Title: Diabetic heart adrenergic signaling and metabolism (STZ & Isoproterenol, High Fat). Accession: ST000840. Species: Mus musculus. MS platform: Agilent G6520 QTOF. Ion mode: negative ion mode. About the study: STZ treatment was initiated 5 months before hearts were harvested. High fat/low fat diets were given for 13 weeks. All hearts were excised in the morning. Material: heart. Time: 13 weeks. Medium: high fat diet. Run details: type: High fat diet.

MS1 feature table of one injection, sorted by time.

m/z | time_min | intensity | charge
587.081 | 19.36 | 2.6e3 | 1
248.968 | 19.36 | 2.2e3 | -
822.071 | 19.36 | 1.9e3 | 1
807.092 | 19.36 | 1.8e3 | -
495.037 | 19.36 | 1.8e3 | -
343.004 | 19.36 | 1.7e3 | -
391.553 | 19.37 | 2.5e3 | 2
111.000 | 19.37 | 1.6e3 | -
346.974 | 19.37 | 1.0e3 | -
264.021 | 19.37 | 9.7e2 | -
319.030 | 19.37 | 8.9e2 | -
431.016 | 19.39 | 1.9e3 | -
129.010 | 19.39 | 1.5e3 | -
366.986 | 19.39 | 1.3e3 | -
525.048 | 19.39 | 1.2e3 | -
361.042 | 19.39 | 1.1e3 | -
489.258 | 19.39 | 9.5e2 | -
349.024 | 19.39 | 9.4e2 | -
172.995 | 19.41 | 3.9e3 | -
198.988 | 19.41 | 3.8e3 | -
435.046 | 19.41 | 3.3e3 | 1
511.000 | 19.41 | 2.7e3 | 1
513.020 | 19.41 | 2.3e3 | 1
160.952 | 19.41 | 1.6e3 | -
168.979 | 19.41 | 1.4e3 | -
526.975 | 19.41 | 1.3e3 | -
525.053 | 19.41 | 1.2e3 | -
617.090 | 19.41 | 8.4e2 | -
549.035 | 19.42 | 2.4e3 | 1
414.959 | 19.42 | 2.1e3 | -
336.981 | 19.42 | 1.9e3 | -
541.010 | 19.42 | 1.7e3 | -
571.018 | 19.42 | 9.8e2 | -
196.893 | 19.42 | 9.1e2 | -
316.964 | 19.44 | 3.2e3 | -
612.097 | 19.44 | 2.6e3 | 1
318.960 | 19.44 | 1.2e3 | -
556.980 | 19.44 | 1.2e3 | -
300.962 | 19.44 | 1.2e3 | -
642.100 | 19.45 | 9.8e2 | -
206.056 | 19.47 | 3.0e3 | -
266.075 | 19.47 | 1.6e3 | -
210.919 | 19.49 | 1.3e3 | -
318.965 | 19.49 | 1.0e3 | -
280.221 | 19.49 | 9.8e2 | -
134.038 | 19.50 | 3.5e3 | -
828.959 | 19.50 | 1.2e3 | -
356.974 | 19.52 | 2.8e3 | -
564.028 | 19.52 | 1.8e3 | -
266.926 | 19.54 | 2.8e3 | -
324.928 | 19.54 | 1.2e3 | -
378.951 | 19.54 | 1.2e3 | -
272.868 | 19.54 | 1.1e3 | -
265.095 | 19.54 | 9.6e2 | -
480.045 | 19.54 | 9.4e2 | -
252.898 | 19.57 | 2.2e3 | -
134.904 | 19.57 | 1.9e3 | -
118.933 | 19.59 | 3.9e3 | -
731.061 | 19.59 | 1.7e3 | 1
420.977 | 19.59 | 1.6e3 | -
196.894 | 19.59 | 8.4e2 | -
194.896 | 19.60 | 2.0e3 | -
747.034 | 19.60 | 8.4e2 | -
478.962 | 19.62 | 3.4e3 | -
236.009 | 19.62 | 3.1e3 | -
400.986 | 19.62 | 2.1e3 | 1
247.033 | 19.62 | 1.7e3 | -
382.971 | 19.62 | 1.3e3 | -
344.993 | 19.64 | 1.9e3 | -
935.146 | 19.64 | 1.5e3 | 1
380.967 | 19.64 | 1.2e3 | -
360.965 | 19.64 | 9.6e2 | -
272.073 | 19.65 | 4.2e3 | 1
295.078 | 19.65 | 1.9e3 | -
386.015 | 19.65 | 1.3e3 | -
143.037 | 19.65 | 9.3e2 | -
655.080 | 19.67 | 4.0e3 | 1
671.053 | 19.67 | 3.7e3 | 1
171.056 | 19.67 | 1.9e3 | -
504.053 | 19.67 | 1.3e3 | -
612.335 | 19.67 | 1.1e3 | -
693.033 | 19.67 | 1.1e3 | 1
687.026 | 19.67 | 9.6e2 | 1
280.008 | 19.67 | 9.2e2 | -
661.100 | 19.69 | 1.4e3 | 1
127.067 | 19.69 | 9.4e2 | -
270.924 | 19.70 | 1.5e3 | -
289.931 | 19.70 | 1.1e3 | -
354.025 | 19.70 | 1.0e3 | -
366.908 | 19.72 | 1.9e3 | -
198.942 | 19.74 | 3.0e3 | -
258.906 | 19.74 | 2.9e3 | 1
508.085 | 19.74 | 2.2e3 | 1
247.034 | 19.74 | 1.7e3 | -
134.887 | 19.74 | 9.1e2 | -
230.008 | 19.75 | 2.6e3 | -
455.075 | 19.75 | 2.4e3 | -
336.881 | 19.75 | 1.6e3 | -
197.945 | 19.75 | 8.4e2 | -
247.031 | 19.77 | 1.6e3 | -
